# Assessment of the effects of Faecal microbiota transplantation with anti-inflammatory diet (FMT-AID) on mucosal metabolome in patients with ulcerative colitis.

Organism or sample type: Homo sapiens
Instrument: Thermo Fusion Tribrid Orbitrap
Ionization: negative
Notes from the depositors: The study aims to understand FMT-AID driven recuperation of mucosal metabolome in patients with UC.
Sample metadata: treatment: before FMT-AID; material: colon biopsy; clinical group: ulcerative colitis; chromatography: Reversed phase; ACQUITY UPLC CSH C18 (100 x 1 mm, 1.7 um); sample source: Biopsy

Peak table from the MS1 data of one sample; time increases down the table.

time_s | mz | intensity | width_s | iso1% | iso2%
381 | 146.961 | 4.7e4 | 318 | - | -
381 | 124.040 | 2.0e4 | 437 | - | -
381 | 176.960 | 1.7e4 | 256 | - | -
381 | 414.214 | 1.6e4 | 9 | - | -
381 | 284.162 | 1.2e4 | 18 | - | -
381 | 242.067 | 1.0e4 | 76 | - | -
381 | 175.061 | 8.0e3 | 7 | - | -
381 | 202.072 | 7.0e3 | 46 | - | -
383 | 263.104 | 9.5e4 | 14 | 15 | -
383 | 164.927 | 4.9e4 | 252 | - | -
383 | 331.091 | 1.0e4 | 9 | - | -
383 | 116.931 | 1.0e4 | 36 | - | -
383 | 174.960 | 8.5e3 | 32 | - | -
383 | 135.902 | 7.7e3 | 43 | - | -
383 | 213.077 | 5.1e3 | 12 | - | -
385 | 191.946 | 3.0e4 | 251 | - | -
385 | 497.273 | 1.1e4 | 14 | - | -
385 | 306.077 | 7.2e3 | 12 | - | -
385 | 159.894 | 6.8e3 | 25 | - | -
385 | 439.889 | 5.6e3 | 12 | - | -
386 | 206.973 | 3.6e4 | 243 | - | -
386 | 179.056 | 2.2e4 | 144 | - | -
386 | 130.983 | 4.8e3 | 11 | - | -
388 | 318.146 | 1.9e4 | 9 | - | -
388 | 177.957 | 1.8e4 | 234 | - | -
388 | 189.113 | 1.2e4 | 11 | - | -
388 | 211.918 | 1.2e4 | 163 | - | -
388 | 225.017 | 6.2e3 | 12 | - | -
388 | 327.859 | 6.1e3 | 11 | - | -
390 | 90.993 | 3.8e4 | 37 | - | -
390 | 241.065 | 2.4e4 | 16 | - | -
390 | 588.243 | 1.2e4 | 7 | - | -
390 | 902.439 | 8.8e3 | 11 | - | -
390 | 252.005 | 8.5e3 | 34 | - | -
390 | 116.914 | 6.8e3 | 55 | - | -
390 | 137.036 | 6.0e3 | 14 | - | -
392 | 91.013 | 3.7e4 | 23 | - | -
392 | 872.486 | 3.5e4 | 9 | 38 | -
392 | 119.947 | 2.5e4 | 71 | - | -
392 | 129.936 | 2.2e4 | 167 | - | -
392 | 330.021 | 1.4e4 | 44 | - | -
392 | 84.990 | 5.7e3 | 12 | - | -
392 | 211.044 | 5.5e3 | 25 | - | -
393 | 304.914 | 5.4e4 | 231 | - | -
393 | 91.012 | 2.5e4 | 12 | - | -
393 | 188.035 | 1.3e4 | 51 | - | -
393 | 238.932 | 1.3e4 | 204 | - | -
393 | 289.934 | 1.1e4 | 147 | - | -
393 | 446.564 | 7.9e3 | 12 | - | -
393 | 227.894 | 7.8e3 | 82 | - | -
393 | 286.177 | 7.0e3 | 12 | - | -
393 | 320.886 | 6.2e3 | 25 | - | -
395 | 565.048 | 6.7e4 | 172 | - | -
395 | 421.013 | 2.5e4 | 7 | - | -
395 | 438.003 | 1.4e4 | 11 | - | -
395 | 162.934 | 8.3e3 | 53 | - | -
395 | 324.882 | 6.0e3 | 20 | - | -
395 | 237.062 | 5.5e3 | 7 | - | -
397 | 210.041 | 5.7e4 | 66 | - | -
397 | 758.869 | 5.4e4 | 12 | 75 | -
397 | 312.157 | 2.1e4 | 9 | - | -
397 | 261.125 | 1.6e4 | 43 | - | -
397 | 504.250 | 1.3e4 | 9 | - | -
397 | 428.252 | 1.2e4 | 7 | - | -
397 | 194.040 | 9.1e3 | 30 | - | -
397 | 280.083 | 9.0e3 | 20 | - | -
397 | 68.996 | 7.0e3 | 20 | - | -
399 | 327.072 | 4.5e4 | 23 | - | -
399 | 146.923 | 3.8e4 | 64 | - | -
399 | 338.968 | 2.0e4 | 46 | - | -
399 | 196.985 | 1.8e4 | 34 | - | -
399 | 406.031 | 1.3e4 | 9 | - | -
399 | 138.980 | 9.6e3 | 256 | - | -
399 | 431.234 | 7.8e3 | 16 | - | -
399 | 277.877 | 7.2e3 | 34 | - | -
399 | 195.043 | 6.9e3 | 34 | - | -
399 | 194.076 | 6.3e3 | 9 | - | -
401 | 402.134 | 3.2e4 | 11 | - | -
401 | 661.783 | 3.1e4 | 9 | - | -
401 | 389.041 | 2.8e4 | 9 | - | -
401 | 246.968 | 1.4e4 | 94 | - | -
401 | 148.040 | 1.1e4 | 66 | - | -
401 | 458.078 | 1.1e4 | 32 | - | -
401 | 195.066 | 6.9e3 | 25 | - | -
401 | 142.925 | 6.6e3 | 57 | - | -
401 | 166.975 | 6.2e3 | 18 | - | -
401 | 279.857 | 5.9e3 | 35 | - | -
402 | 262.033 | 9.0e4 | 50 | 11 | -
402 | 279.024 | 6.3e4 | 30 | - | -
402 | 387.225 | 3.8e4 | 11 | - | -
402 | 818.891 | 1.9e4 | 7 | 113 | -
402 | 324.004 | 1.7e4 | 48 | - | -
402 | 293.971 | 1.4e4 | 48 | - | -
402 | 391.991 | 9.5e3 | 43 | - | -
402 | 311.935 | 8.8e3 | 78 | - | -
402 | 203.087 | 7.4e3 | 25 | - | -
402 | 184.950 | 6.2e3 | 14 | - | -
402 | 284.991 | 5.6e3 | 20 | - | -
404 | 188.093 | 6.2e4 | 9 | - | -
404 | 90.994 | 4.2e4 | 18 | - | -
404 | 332.125 | 1.6e4 | 7 | - | -
404 | 233.103 | 1.0e4 | 11 | - | -
404 | 139.004 | 9.2e3 | 332 | - | -
404 | 342.167 | 8.8e3 | 7 | - | -
404 | 399.225 | 7.1e3 | 7 | - | -
404 | 328.076 | 6.7e3 | 23 | - | -
404 | 91.099 | 6.1e3 | 94 | - | -
404 | 316.888 | 5.9e3 | 53 | - | -
404 | 174.931 | 5.0e3 | 7 | - | -
406 | 118.041 | 5.0e4 | 12 | - | -
406 | 181.048 | 4.3e4 | 9 | - | -
406 | 149.024 | 3.9e4 | 12 | - | -
406 | 376.152 | 3.7e4 | 7 | - | -
406 | 385.874 | 1.4e4 | 23 | - | -
406 | 89.015 | 1.0e4 | 170 | - | -
406 | 97.066 | 9.1e3 | 7 | - | -
408 | 606.075 | 8.0e4 | 154 | 22 | -
408 | 121.944 | 1.0e4 | 55 | - | -
408 | 171.947 | 9.8e3 | 71 | - | -
408 | 683.446 | 9.6e3 | 11 | - | -
408 | 184.993 | 7.3e3 | 20 | - | -
408 | 177.019 | 6.3e3 | 11 | - | -
409 | 129.976 | 9.8e4 | 146 | - | -
409 | 446.906 | 2.9e4 | 172 | - | -
409 | 450.080 | 1.4e4 | 153 | - | -
409 | 232.945 | 6.2e3 | 18 | - | -
411 | 241.120 | 3.4e4 | 14 | - | -
411 | 259.130 | 2.4e4 | 11 | - | -
411 | 531.279 | 1.6e4 | 11 | - | -
411 | 413.205 | 1.3e4 | 9 | - | -
411 | 326.209 | 1.2e4 | 16 | - | -
413 | 215.093 | 2.4e4 | 21 | - | -
413 | 127.004 | 7.0e3 | 62 | - | -
413 | 84.990 | 6.8e3 | 16 | - | -
415 | 150.056 | 4.2e4 | 57 | - | -
415 | 333.113 | 2.6e4 | 7 | - | -
415 | 510.153 | 1.2e4 | 11 | - | -
415 | 203.093 | 1.2e4 | 23 | - | -
415 | 136.892 | 1.1e4 | 51 | - | -
415 | 628.057 | 7.9e3 | 82 | - | -
415 | 459.240 | 7.3e3 | 7 | - | -
415 | 275.018 | 7.0e3 | 11 | - | -
415 | 196.062 | 6.4e3 | 16 | - | -
415 | 259.119 | 6.0e3 | 12 | - | -
416 | 194.906 | 2.7e4 | 18 | - | -
416 | 89.026 | 1.3e4 | 20 | - | -
416 | 344.183 | 1.3e4 | 9 | - | -
416 | 112.988 | 1.3e4 | 28 | - | -
416 | 181.051 | 8.1e3 | 32 | - | -
416 | 320.887 | 6.3e3 | 30 | - | -
416 | 137.036 | 6.3e3 | 35 | - | -
416 | 213.077 | 6.0e3 | 12 | - | -
416 | 166.059 | 5.9e3 | 12 | - | -
418 | 397.187 | 1.2e4 | 7 | - | -
418 | 126.020 | 1.1e4 | 460 | - | -
418 | 143.935 | 6.7e3 | 27 | - | -
418 | 102.949 | 6.3e3 | 16 | - | -
418 | 194.054 | 6.3e3 | 21 | - | -
418 | 109.029 | 5.6e3 | 9 | - | -
420 | 652.295 | 2.8e4 | 9 | - | -
420 | 154.014 | 1.8e4 | 139 | - | -
420 | 273.092 | 1.2e4 | 7 | - | -
420 | 180.067 | 1.1e4 | 151 | - | -
420 | 89.034 | 1.1e4 | 103 | - | -
420 | 112.983 | 9.6e3 | 94 | - | -
420 | 194.041 | 8.9e3 | 14 | - | -
420 | 156.895 | 5.8e3 | 14 | - | -
422 | 394.162 | 6.9e4 | 11 | 17 | -
422 | 175.959 | 4.0e4 | 254 | - | -
422 | 316.188 | 2.5e4 | 12 | - | -
422 | 89.026 | 1.8e4 | 55 | - | -
422 | 510.257 | 1.7e4 | 7 | - | -
422 | 196.985 | 1.5e4 | 41 | - | -
422 | 614.352 | 1.2e4 | 7 | - | -
422 | 170.082 | 9.6e3 | 7 | - | -
422 | 784.150 | 8.1e3 | 64 | - | -
422 | 100.935 | 7.5e3 | 21 | - | -
424 | 256.076 | 2.9e4 | 11 | - | -
424 | 363.120 | 2.7e4 | 7 | - | -
424 | 190.051 | 2.5e4 | 11 | - | -
424 | 358.199 | 2.0e4 | 9 | - | -
424 | 156.030 | 7.7e3 | 170 | - | -
424 | 176.035 | 6.5e3 | 18 | - | -
424 | 199.001 | 6.2e3 | 16 | - | -
424 | 132.012 | 6.1e3 | 27 | - | -
424 | 433.872 | 5.9e3 | 12 | - | -
424 | 232.932 | 5.7e3 | 21 | - | -
425 | 241.065 | 9.4e4 | 16 | - | -
425 | 325.862 | 1.7e4 | 197 | - | -
425 | 306.938 | 1.4e4 | 92 | - | -
425 | 309.053 | 1.2e4 | 16 | - | -
425 | 324.529 | 1.2e4 | 101 | - | -
425 | 306.077 | 7.0e3 | 43 | - | -
425 | 100.926 | 6.3e3 | 12 | - | -
425 | 201.077 | 5.0e3 | 9 | - | -
427 | 615.347 | 5.3e4 | 9 | 26 | -
427 | 309.107 | 1.6e4 | 7 | - | -
429 | 193.014 | 1.7e4 | 46 | - | -
429 | 180.030 | 1.6e4 | 453 | - | -
429 | 401.241 | 1.4e4 | 7 | - | -
429 | 731.833 | 1.3e4 | 21 | 91 | -
429 | 602.316 | 1.1e4 | 7 | - | -
429 | 105.017 | 9.0e3 | 51 | - | -
429 | 174.960 | 7.1e3 | 11 | - | -
429 | 208.054 | 6.6e3 | 60 | - | -
429 | 209.046 | 6.5e3 | 21 | - | -
429 | 351.905 | 6.4e3 | 35 | - | -
431 | 158.082 | 8.9e4 | 18 | 9 | -
431 | 586.252 | 5.0e4 | 7 | - | -
431 | 174.002 | 2.5e4 | 68 | - | -
431 | 182.075 | 1.5e4 | 388 | - | -
431 | 306.919 | 1.0e4 | 167 | - | -
431 | 421.137 | 9.5e3 | 7 | - | -
431 | 112.972 | 8.2e3 | 243 | - | -
431 | 305.018 | 7.6e3 | 67 | - | -
431 | 131.947 | 7.5e3 | 16 | - | -
431 | 254.917 | 7.5e3 | 16 | - | -
431 | 116.914 | 7.0e3 | 71 | - | -
431 | 150.981 | 6.8e3 | 14 | - | -
431 | 172.061 | 6.5e3 | 30 | - | -
431 | 366.131 | 6.4e3 | 16 | - | -
431 | 458.862 | 5.6e3 | 12 | - | -
432 | 90.994 | 4.7e4 | 71 | - | -
432 | 285.171 | 4.4e4 | 9 | - | -
432 | 233.007 | 1.7e4 | 25 | - | -
432 | 438.567 | 1.7e4 | 69 | - | -
432 | 257.103 | 1.4e4 | 11 | - | -
432 | 229.012 | 7.0e3 | 43 | - | -
432 | 277.877 | 6.4e3 | 28 | - | -
432 | 241.012 | 5.6e3 | 23 | - | -
434 | 230.956 | 5.9e4 | 233 | - | -
434 | 373.209 | 3.4e4 | 9 | - | -
434 | 186.077 | 1.8e4 | 59 | - | -
434 | 401.204 | 1.3e4 | 11 | - | -
434 | 125.035 | 1.2e4 | 407 | - | -
434 | 243.135 | 8.7e3 | 14 | - | -
434 | 139.015 | 7.9e3 | 44 | - | -
434 | 161.082 | 7.4e3 | 11 | - | -
434 | 153.003 | 6.9e3 | 16 | - | -
434 | 121.944 | 6.1e3 | 20 | - | -
434 | 213.113 | 5.9e3 | 11 | - | -
434 | 258.960 | 5.5e3 | 11 | - | -
434 | 181.977 | 4.7e3 | 16 | - | -
436 | 735.380 | 3.9e4 | 9 | - | -
436 | 586.744 | 3.7e4 | 7 | - | -
436 | 504.229 | 1.6e4 | 7 | - | -
436 | 528.229 | 1.5e4 | 7 | - | -
436 | 293.115 | 1.3e4 | 11 | - | -
436 | 576.864 | 1.1e4 | 163 | - | -
436 | 216.049 | 1.0e4 | 14 | - | -
436 | 458.078 | 9.2e3 | 28 | - | -
436 | 116.943 | 6.8e3 | 20 | - | -
436 | 203.087 | 6.1e3 | 48 | - | -
438 | 495.210 | 4.7e4 | 9 | - | -
438 | 199.059 | 2.4e4 | 14 | - | -
438 | 406.136 | 1.4e4 | 119 | - | -
438 | 502.252 | 1.3e4 | 9 | - | -
438 | 271.929 | 1.1e4 | 178 | - | -
438 | 244.083 | 9.5e3 | 12 | - | -
438 | 88.040 | 9.5e3 | 227 | - | -
438 | 248.078 | 7.3e3 | 103 | - | -
438 | 199.001 | 6.4e3 | 16 | - | -
440 | 746.338 | 2.2e4 | 9 | - | -
440 | 696.358 | 1.8e4 | 9 | - | -
440 | 602.222 | 1.0e4 | 9 | - | -
440 | 155.035 | 9.9e3 | 254 | - | -
440 | 327.859 | 8.9e3 | 25 | - | -
440 | 237.062 | 7.4e3 | 71 | - | -
440 | 160.939 | 5.9e3 | 12 | - | -
441 | 173.539 | 1.5e4 | 108 | - | -
441 | 141.056 | 1.2e4 | 304 | - | -
441 | 167.035 | 9.0e3 | 139 | - | -
441 | 270.971 | 7.5e3 | 39 | - | -
441 | 174.930 | 5.5e3 | 28 | - | -
443 | 238.913 | 1.8e4 | 98 | - | -
443 | 228.960 | 1.6e4 | 226 | - | -
443 | 448.146 | 1.0e4 | 37 | - | -
443 | 744.390 | 9.7e3 | 9 | - | -
443 | 145.942 | 7.4e3 | 25 | - | -
443 | 90.908 | 6.4e3 | 64 | - | -
443 | 286.909 | 6.0e3 | 18 | - | -
443 | 237.930 | 4.7e3 | 14 | - | -
445 | 845.887 | 4.6e4 | 7 | 80 | -
445 | 436.173 | 2.1e4 | 12 | - | -
445 | 391.199 | 2.0e4 | 7 | - | -
445 | 321.094 | 2.0e4 | 14 | - | -
445 | 203.093 | 1.7e4 | 9 | - | -
445 | 506.190 | 1.5e4 | 12 | - | -
445 | 219.952 | 1.5e4 | 217 | - | -
445 | 100.935 | 7.9e3 | 34 | - | -
445 | 205.087 | 6.2e3 | 23 | - | -
447 | 208.062 | 8.4e4 | 11 | - | -
447 | 445.213 | 5.2e4 | 9 | - | -
447 | 91.013 | 4.0e4 | 12 | - | -
447 | 176.952 | 9.5e3 | 249 | - | -
447 | 392.165 | 8.6e3 | 7 | - | -
447 | 200.986 | 8.3e3 | 121 | - | -
448 | 186.114 | 1.0e5 | 11 | 9 | -
448 | 192.067 | 7.7e4 | 12 | - | -
448 | 383.230 | 1.4e4 | 14 | - | -
448 | 89.026 | 1.2e4 | 46 | - | -
448 | 188.986 | 8.6e3 | 18 | - | -
448 | 192.993 | 7.9e3 | 115 | - | -
448 | 132.012 | 6.7e3 | 18 | - | -
448 | 320.063 | 6.3e3 | 25 | - | -
448 | 150.983 | 6.3e3 | 20 | - | -
448 | 162.934 | 6.0e3 | 27 | - | -
450 | 325.537 | 1.8e4 | 66 | - | -
450 | 142.929 | 8.0e3 | 62 | - | -
450 | 320.953 | 7.6e3 | 53 | - | -
450 | 174.960 | 7.5e3 | 21 | - | -
452 | 319.096 | 4.8e4 | 14 | - | -
452 | 287.187 | 4.2e4 | 9 | - | -
452 | 275.104 | 3.9e4 | 12 | - | -
452 | 473.226 | 3.5e4 | 9 | - | -
452 | 181.992 | 1.2e4 | 78 | - | -
452 | 90.997 | 1.1e4 | 12 | - | -
452 | 261.098 | 9.8e3 | 7 | - | -
452 | 228.997 | 9.0e3 | 82 | - | -
452 | 541.299 | 8.7e3 | 9 | - | -
452 | 379.922 | 6.7e3 | 9 | - | -
454 | 152.978 | 3.7e4 | 254 | - | -
454 | 340.224 | 3.4e4 | 9 | - | -
454 | 241.108 | 2.1e4 | 11 | - | -
454 | 543.278 | 1.8e4 | 5 | - | -
454 | 300.193 | 1.7e4 | 12 | - | -
454 | 346.115 | 1.5e4 | 12 | - | -
454 | 314.115 | 1.3e4 | 9 | - | -
454 | 256.029 | 9.5e3 | 66 | - | -
454 | 330.921 | 8.8e3 | 83 | - | -
454 | 147.045 | 8.2e3 | 11 | - | -
454 | 240.052 | 7.5e3 | 12 | - | -
454 | 311.935 | 6.4e3 | 11 | - | -
456 | 224.057 | 6.7e4 | 11 | - | -
456 | 146.923 | 4.1e4 | 32 | - | -
456 | 247.119 | 3.3e4 | 11 | - | -
456 | 209.046 | 3.0e4 | 9 | - | -
456 | 514.300 | 1.9e4 | 7 | - | -
456 | 525.236 | 1.9e4 | 11 | - | -
456 | 514.894 | 1.8e4 | 147 | - | -
456 | 314.209 | 1.0e4 | 9 | - | -
456 | 330.204 | 9.5e3 | 27 | - | -
456 | 558.294 | 9.5e3 | 7 | - | -
456 | 202.961 | 9.1e3 | 117 | - | -
456 | 221.010 | 6.9e3 | 11 | - | -
456 | 229.012 | 6.6e3 | 18 | - | -
457 | 283.155 | 8.6e4 | 9 | 18 | -
457 | 204.067 | 4.1e4 | 9 | - | -
457 | 261.135 | 3.8e4 | 11 | - | -
457 | 275.114 | 2.5e4 | 11 | - | -
457 | 182.989 | 2.1e4 | 59 | - | -
457 | 429.127 | 1.1e4 | 11 | - | -
457 | 116.943 | 8.5e3 | 41 | - | -
457 | 330.021 | 7.2e3 | 9 | - | -
457 | 100.926 | 6.0e3 | 16 | - | -
457 | 115.003 | 5.7e3 | 14 | - | -
457 | 112.004 | 5.4e3 | 12 | - | -
459 | 616.332 | 6.0e4 | 9 | 33 | -
459 | 227.129 | 2.3e4 | 11 | - | -
459 | 508.877 | 1.7e4 | 167 | - | -
459 | 222.950 | 1.4e4 | 43 | - | -
459 | 431.230 | 1.2e4 | 12 | - | -
459 | 188.035 | 9.0e3 | 30 | - | -
459 | 113.061 | 8.4e3 | 181 | - | -
459 | 458.194 | 7.9e3 | 11 | - | -
459 | 320.886 | 7.2e3 | 30 | - | -
459 | 208.054 | 6.9e3 | 16 | - | -
459 | 582.881 | 6.8e3 | 43 | - | -
461 | 283.119 | 6.9e4 | 16 | - | -
461 | 243.124 | 4.7e4 | 9 | - | -
461 | 674.374 | 3.2e4 | 7 | - | -
461 | 199.098 | 3.2e4 | 16 | - | -
461 | 209.093 | 2.2e4 | 12 | - | -
461 | 357.215 | 1.4e4 | 9 | - | -
461 | 172.958 | 8.6e3 | 103 | - | -
463 | 781.347 | 3.0e4 | 7 | - | -
463 | 184.098 | 9.7e3 | 12 | - | -
463 | 324.004 | 7.0e3 | 16 | - | -
463 | 207.968 | 7.0e3 | 60 | - | -
464 | 247.082 | 2.8e4 | 11 | - | -
464 | 338.172 | 2.7e4 | 12 | - | -
464 | 358.199 | 2.6e4 | 7 | - | -
464 | 247.023 | 1.6e4 | 9 | - | -
464 | 558.315 | 1.6e4 | 7 | - | -
464 | 391.199 | 1.3e4 | 11 | - | -
464 | 390.874 | 9.8e3 | 160 | - | -
464 | 342.240 | 9.8e3 | 20 | - | -
464 | 458.078 | 8.0e3 | 21 | - | -
464 | 153.003 | 6.9e3 | 28 | - | -
464 | 127.004 | 5.8e3 | 30 | - | -
466 | 144.045 | 4.5e4 | 23 | - | -
468 | 257.035 | 4.8e4 | 9 | - | -
468 | 263.051 | 4.7e4 | 9 | - | -
468 | 111.081 | 3.4e4 | 7 | - | -
468 | 528.711 | 1.8e4 | 12 | 54 | -
468 | 441.236 | 1.6e4 | 11 | - | -
468 | 135.045 | 1.6e4 | 78 | - | -
468 | 364.188 | 8.5e3 | 11 | - | -
468 | 255.135 | 8.4e3 | 12 | - | -
468 | 528.283 | 8.3e3 | 9 | - | -
